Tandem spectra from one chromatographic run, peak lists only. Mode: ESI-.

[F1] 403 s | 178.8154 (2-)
53.6111 ... 1%, 59.6064 ... 1%, 64.0381 ... 1%, 69.0252 ... 1%, 69.2703 ... 1%, 73.0349 ... 1%, 78.9186 ... 5%, 80.9166 ... 7%, 82.0623 ... 1%, 82.3763 ... 1%, 85.7232 ... 1%, 91.0518 ... 1%, 91.4740 ... 1%, 92.1749 ... 1%, 99.1470 ... 1%, 117.2895 ... 1%, 119.3919 ... 1%, 119.4348 ... 1%, 174.6223 ... 1%, 178.8154 ... 100%

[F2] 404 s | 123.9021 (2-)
79.9571 ... 1%, 123.9021 ... 100%

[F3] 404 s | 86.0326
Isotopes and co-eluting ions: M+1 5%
50.1252 ... 2%, 50.4076 ... 1%, 51.1003 ... 2%, 51.2244 ... 2%, 51.4239 ... 1%, 54.2692 ... 2%, 54.8826 ... 2%, 57.0601 ... 2%, 64.8727 ... 2%, 70.5096 ... 2%, 86.0327 ... 100%

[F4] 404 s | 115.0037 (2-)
71.0135 ... 100%, 71.0499 ... 33%, 97.0295 ... 6%, 97.9313 ... 3%, 115.0037 ... 40%

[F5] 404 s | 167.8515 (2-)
78.9186 ... 18%, 105.4261 ... 1%, 131.6516 ... 1%, 132.8680 ... 20%, 134.6710 ... 1%, 139.9994 ... 1%, 167.8517 ... 100%, 170.8887 ... 1%

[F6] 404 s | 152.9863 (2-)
61.9878 ... 5%, 76.9700 ... 11%, 79.9571 ... 26%, 120.9602 ... 100%, 152.9865 ... 76%

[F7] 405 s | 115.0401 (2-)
71.0135 ... 100%, 71.0498 ... 34%, 97.0295 ... 4%, 115.0401 ... 26%

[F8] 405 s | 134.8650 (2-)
134.8655 ... 100%, 134.8948 ... 11%, 135.0453 ... 1%

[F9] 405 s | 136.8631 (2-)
50.8220 ... 1%, 52.3553 ... 1%, 53.0224 ... 1%, 54.0717 ... 1%, 57.3041 ... 1%, 59.0132 ... 1%, 62.4229 ... 1%, 64.8533 ... 1%, 64.9698 ... 4%, 64.9714 ... 1%, 73.0292 ... 3%, 79.9571 ... 26%, 80.8044 ... 1%, 83.7203 ... 1%, 91.3321 ... 1%, 92.1370 ... 1%, 93.0345 ... 12%, 97.6781 ... 1%, 98.9008 ... 1%, 108.7190 ... 1%, 119.4436 ... 1%, 136.8630 ... 100%, 142.0600 ... 1%, 148.9228 ... 1%, 152.2296 ... 1%, 158.8367 ... 1%

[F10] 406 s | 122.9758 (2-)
59.0132 ... 1%, 64.9698 ... 3%, 79.9571 ... 54%, 94.9808 ... 51%, 122.9759 ... 100%

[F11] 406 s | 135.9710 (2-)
80.9650 ... 6%, 105.9605 ... 2%, 109.9421 ... 10%, 135.9711 ... 100%

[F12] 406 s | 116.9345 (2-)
73.0291 ... 3%, 99.9258 ... 19%, 116.9344 ... 100%

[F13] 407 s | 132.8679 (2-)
91.6329 ... 1%, 132.8680 ... 100%

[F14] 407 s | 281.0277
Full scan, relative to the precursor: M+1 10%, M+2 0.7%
85.0293 ... 66%, 129.0195 ... 100%

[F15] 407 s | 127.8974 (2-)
53.9152 ... 1%, 56.4658 ... 1%, 60.0284 ... 1%, 63.9781 ... 1%, 68.1105 ... 1%, 71.6957 ... 1%, 78.7339 ... 1%, 85.0294 ... 1%, 92.9569 ... 1%, 96.6062 ... 1%, 100.0595 ... 1%, 122.6051 ... 1%, 127.8975 ... 100%

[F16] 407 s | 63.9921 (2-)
63.9620 ... 1%, 63.9921 ... 100%

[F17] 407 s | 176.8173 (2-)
57.5946 ... 1%, 58.3875 ... 1%, 58.9093 ... 1%, 60.2572 ... 1%, 63.1895 ... 1%, 63.2403 ... 1%, 63.7374 ... 1%, 68.2951 ... 1%, 70.4069 ... 1%, 77.3987 ... 1%, 78.6981 ... 1%, 78.9186 ... 12%, 91.6335 ... 1%, 105.5548 ... 1%, 106.8296 ... 1%, 113.0495 ... 1%, 114.9363 ... 4%, 120.4211 ... 1%, 138.7552 ... 1%, 176.8176 ... 100%, 189.3557 ... 1%, 195.0243 ... 1%

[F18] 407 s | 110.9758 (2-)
60.7700 ... 1%, 67.0187 ... 1%, 71.2559 ... 1%, 75.7066 ... 1%, 79.9571 ... 9%, 80.9649 ... 1%, 81.1894 ... 1%, 95.9345 ... 1%, 95.9522 ... 2%, 100.3657 ... 1%, 110.9758 ... 100%, 121.3814 ... 1%, 122.4076 ... 1%, 124.4585 ... 1%

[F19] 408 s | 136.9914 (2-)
54.4767 ... 2%, 55.0865 ... 1%, 55.9710 ... 2%, 56.3259 ... 2%, 57.1555 ... 1%, 59.1745 ... 1%, 64.9697 ... 7%, 65.3925 ... 2%, 70.0378 ... 2%, 72.1272 ... 2%, 73.0291 ... 3%, 79.9571 ... 36%, 93.0345 ... 16%, 101.2600 ... 2%, 136.9915 ... 100%

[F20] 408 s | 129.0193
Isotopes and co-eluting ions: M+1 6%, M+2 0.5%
85.0293 ... 100%, 129.0195 ... 10%

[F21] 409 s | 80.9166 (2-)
80.9166 ... 100%

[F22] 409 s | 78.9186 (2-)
78.9186 ... 100%

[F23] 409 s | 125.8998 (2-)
71.4305 ... 1%, 125.8999 ... 100%

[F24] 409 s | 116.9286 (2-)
73.0291 ... 1%, 99.9258 ... 10%, 116.9286 ... 100%

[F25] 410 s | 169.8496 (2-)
78.9186 ... 6%, 80.9166 ... 12%, 132.8680 ... 2%, 134.8656 ... 8%, 169.8498 ... 100%

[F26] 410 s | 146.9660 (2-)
57.9751 ... 2%, 61.9879 ... 100%, 146.9664 ... 3%

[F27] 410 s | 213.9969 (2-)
61.9879 ... 17%, 85.0293 ... 70%, 129.0195 ... 100%, 132.8680 ... 6%, 134.8654 ... 8%

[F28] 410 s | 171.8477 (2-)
50.5424 ... 1%, 51.1250 ... 1%, 52.9801 ... 1%, 53.1459 ... 1%, 55.0016 ... 1%, 55.6079 ... 1%, 56.3251 ... 1%, 59.7410 ... 1%, 66.2555 ... 1%, 68.0089 ... 1%, 70.9256 ... 1%, 78.0088 ... 1%, 80.9166 ... 16%, 81.2898 ... 1%, 96.5846 ... 1%, 96.7707 ... 1%, 101.0513 ... 1%, 116.6435 ... 1%, 126.6071 ... 1%, 134.8653 ... 6%, 136.8630 ... 9%, 159.1268 ... 1%, 171.8479 ... 100%, 183.9374 ... 1%, 185.1124 ... 1%, 186.3498 ... 1%, 190.7319 ... 1%

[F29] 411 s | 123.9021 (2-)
79.9571 ... 1%, 123.9021 ... 100%

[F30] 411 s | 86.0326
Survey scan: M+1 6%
57.9720 ... 1%, 63.0211 ... 2%, 68.0665 ... 2%, 86.0327 ... 100%

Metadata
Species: Mus musculus
Mass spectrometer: Thermo Exactive Plus Orbitrap
Study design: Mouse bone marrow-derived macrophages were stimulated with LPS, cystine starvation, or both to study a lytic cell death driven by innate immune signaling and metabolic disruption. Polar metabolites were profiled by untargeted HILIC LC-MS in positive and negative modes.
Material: bone marrow-derived macrophages
Treatment: LPS
Genotype: wild type
Time: 9 h
Method: HILIC, negative mode
Dataset: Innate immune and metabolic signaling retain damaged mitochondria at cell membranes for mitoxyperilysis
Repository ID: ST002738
